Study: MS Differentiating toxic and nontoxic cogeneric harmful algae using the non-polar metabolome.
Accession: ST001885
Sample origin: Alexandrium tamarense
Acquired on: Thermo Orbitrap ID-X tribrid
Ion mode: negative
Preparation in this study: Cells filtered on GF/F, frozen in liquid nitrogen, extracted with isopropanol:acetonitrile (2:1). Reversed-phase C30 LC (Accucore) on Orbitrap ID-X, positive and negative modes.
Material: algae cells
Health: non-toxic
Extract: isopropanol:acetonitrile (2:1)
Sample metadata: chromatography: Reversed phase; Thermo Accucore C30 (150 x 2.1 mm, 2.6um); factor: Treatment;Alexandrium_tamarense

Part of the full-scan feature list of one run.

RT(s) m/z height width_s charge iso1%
289 280.983 7.4e4 74 - -
290 513.457 1.3e5 4 - -
290 591.471 1.1e5 4 - -
290 704.508 1.5e5 4 1 52
290 750.498 1.1e5 4 - -
290 465.018 8.9e4 49 - -
291 637.461 2.5e5 4 1 33
291 821.546 1.1e5 6 1 55
291 401.005 8.9e4 14 - -
291 566.478 8.0e4 4 - -
291 859.640 7.9e4 4 1 47
292 248.961 4.1e5 8 - -
292 950.673 1.4e5 4 1 54
292 533.043 8.5e4 33 - -
292 341.004 1.6e5 36 - -
292 677.515 9.6e4 6 - -
293 351.008 7.2e4 4 - -
293 212.911 1.6e5 21 - -
293 515.016 9.5e4 17 - -
293 593.082 8.9e4 13 - -
293 230.986 7.6e4 76 - -
294 903.582 9.3e4 5 1 53
294 368.999 8.8e4 19 - -
294 830.555 9.4e4 6 1 49
294 162.982 7.3e4 58 - -
295 435.007 9.4e4 78 - -
295 417.017 9.3e4 35 - -
295 1035.643 8.8e4 11 1 79
295 750.529 1.1e5 4 1 56
295 200.859 1.0e5 15 - -
295 415.021 8.0e4 73 - -
295 351.008 7.9e4 5 - -
295 1175.630 7.4e4 6 - -
296 967.508 1.8e5 6 1 76
296 606.510 1.6e5 4 1 58
296 547.022 8.9e4 39 - -
296 383.014 8.2e4 6 - -
296 452.923 7.5e4 8 - -
297 692.508 3.4e5 4 1 43
297 721.468 2.0e5 5 1 54
297 156.981 1.7e5 6 - -
297 397.889 1.1e5 7 - -
297 933.539 1.0e5 3 1 54
297 844.532 1.0e5 5 - -
297 995.539 7.9e4 4 1 82
297 877.512 7.7e4 3 - -
297 991.631 7.6e4 9 - -
297 1107.703 7.5e4 6 - -
297 960.678 1.5e5 3 1 50
297 738.498 1.4e5 6 - -
297 578.515 1.1e5 4 - -
297 336.992 7.2e4 6 - -
298 652.484 2.7e5 3 - -
298 1027.566 1.4e5 4 1 59
298 816.576 1.0e5 5 - -
298 838.641 8.5e4 5 - -
298 1201.942 8.0e4 3 1 84
298 1007.526 7.5e4 8 - -
298 983.539 1.5e5 5 1 87
298 391.001 1.4e5 47 - -
298 1024.566 1.2e5 5 1 96
298 1285.763 1.0e5 6 1 81
298 1074.511 9.0e4 5 - -
298 934.607 8.4e4 3 - -
298 495.009 7.2e4 28 - -
299 303.007 8.0e4 42 - -
299 368.999 8.0e4 11 - -
299 650.536 7.6e4 6 - -
299 540.476 7.4e4 4 - -
299 1606.128 2.0e5 3 1 88
299 1011.571 1.5e5 5 1 67
299 957.524 1.3e5 4 1 65
299 1628.111 1.1e5 4 1 55
299 1007.540 7.6e4 4 1 66
299 987.534 7.2e4 8 - -
300 938.536 4.1e5 6 1 49
300 580.494 1.8e5 5 1 42
300 1006.523 1.8e5 6 - -
300 690.463 1.7e5 5 1 40
300 451.039 1.1e5 47 - -
300 403.001 7.5e4 33 - -
300 700.492 3.0e5 4 1 43
300 637.461 1.5e5 7 1 35
300 276.992 1.1e5 32 - -
300 218.989 7.9e4 19 - -
300 615.044 7.4e4 36 - -
301 999.534 2.5e5 7 1 76
301 291.008 1.5e5 33 - -
301 860.519 1.0e5 6 1 53
301 814.470 9.4e4 4 1 71
302 768.480 2.3e5 5 1 42
302 727.496 7.7e4 7 1 53
303 519.027 1.2e5 72 - -
303 537.018 1.1e5 46 - -
303 753.512 9.7e4 6 - -
303 248.996 7.5e4 44 - -
303 549.018 7.5e4 72 - -
303 264.991 7.3e4 18 - -
303 323.013 1.5e5 30 - -
303 241.011 1.0e5 31 - -
303 339.007 8.6e4 8 - -
303 305.023 8.0e4 37 - -
303 665.042 7.3e4 52 - -
304 1069.663 1.2e5 4 1 74
304 814.561 1.1e5 4 1 50
304 337.029 1.1e5 31 - -
304 180.989 8.4e4 37 - -
304 401.005 8.4e4 5 - -
304 351.008 7.8e4 6 - -
304 844.594 2.4e5 3 - -
304 742.539 1.5e5 5 1 50
304 204.989 1.2e5 31 - -
304 1014.553 9.8e4 4 - -
304 236.996 8.5e4 33 - -
304 209.004 8.3e4 34 - -
304 617.482 7.5e4 4 - -
305 703.496 3.2e5 5 1 39
305 320.998 1.1e5 14 - -
305 194.989 9.7e4 28 - -
305 770.487 8.4e4 4 - -
305 318.982 7.9e4 36 - -
305 693.036 7.6e4 58 - -
305 702.500 7.4e4 5 - -
305 479.090 7.2e4 20 - -
305 677.584 3.8e5 5 1 45
305 771.484 2.1e5 5 1 47
305 273.017 1.0e5 32 - -
305 569.022 8.9e4 51 - -
305 401.005 8.7e4 12 - -
305 218.989 7.7e4 6 - -
306 787.558 3.4e5 6 1 64
306 373.010 1.8e5 45 - -
306 1005.683 1.3e5 4 1 64
306 716.524 9.6e4 10 1 68
306 479.034 8.7e4 29 - -
306 200.998 8.1e4 14 - -
306 341.145 7.8e4 18 - -
307 801.565 1.1e5 5 - -
307 174.956 1.1e5 31 - -
307 771.587 1.0e5 6 1 43
307 855.542 8.3e4 10 - -
307 529.031 7.7e4 78 - -
307 813.574 7.3e4 3 - -
307 1005.635 1.1e5 4 1 75
307 242.987 9.1e4 37 - -
307 763.447 8.3e4 4 - -
307 383.014 8.2e4 8 - -
307 511.041 7.2e4 10 - -
308 1173.292 2.4e5 5 1 95
308 447.027 8.5e4 51 - -
308 730.524 7.8e4 4 - -
308 382.994 7.3e4 54 - -
308 315.007 7.1e4 33 - -
308 844.607 1.9e5 5 1 57
308 981.524 1.7e5 4 1 72
308 662.536 1.2e5 6 - -
308 693.579 9.2e4 6 1 49
308 351.008 9.0e4 10 - -
309 405.017 1.6e5 33 - -
310 226.995 1.3e5 22 - -
310 1080.698 3.5e5 4 1 68
310 308.998 1.6e5 34 - -
310 192.989 1.4e5 33 - -
310 440.998 8.0e4 75 - -
310 295.001 7.9e4 6 - -
311 691.563 3.3e5 5 1 45
311 805.668 1.8e5 5 1 49
311 1148.685 1.2e5 4 1 78
311 473.005 1.0e5 33 - -
311 1002.681 9.6e4 5 1 69
311 326.988 8.3e4 44 - -
312 652.513 1.8e5 4 1 38
312 921.541 9.3e4 4 - -
312 1249.652 9.1e4 4 1 102
312 335.013 7.8e4 46 - -
312 698.503 7.2e4 4 - -
312 383.014 7.1e4 6 - -
313 613.331 2.1e5 4 2 82
313 387.026 1.2e5 30 - -
313 749.534 1.1e5 5 1 54
313 831.572 1.0e5 3 - -
313 418.996 8.6e4 18 - -
313 695.503 4.2e5 3 1 38
313 853.554 2.1e5 4 1 49
313 753.555 1.6e5 3 1 37
313 469.030 1.1e5 46 - -
313 579.026 1.0e5 20 - -
313 415.001 8.3e4 30 - -
313 653.480 7.9e4 4 - -
313 574.497 7.2e4 3 - -
313 1436.166 7.2e4 3 1 109
314 642.531 1.2e5 3 1 48
314 1018.661 4.4e5 4 1 60
314 635.489 3.0e5 3 1 35
314 293.176 2.2e5 7 1 20
314 571.497 2.0e5 3 1 50
314 1252.977 1.2e5 2 - -
314 511.485 1.1e5 4 - -
314 1086.648 1.0e5 3 - -
314 844.571 8.3e4 4 - -
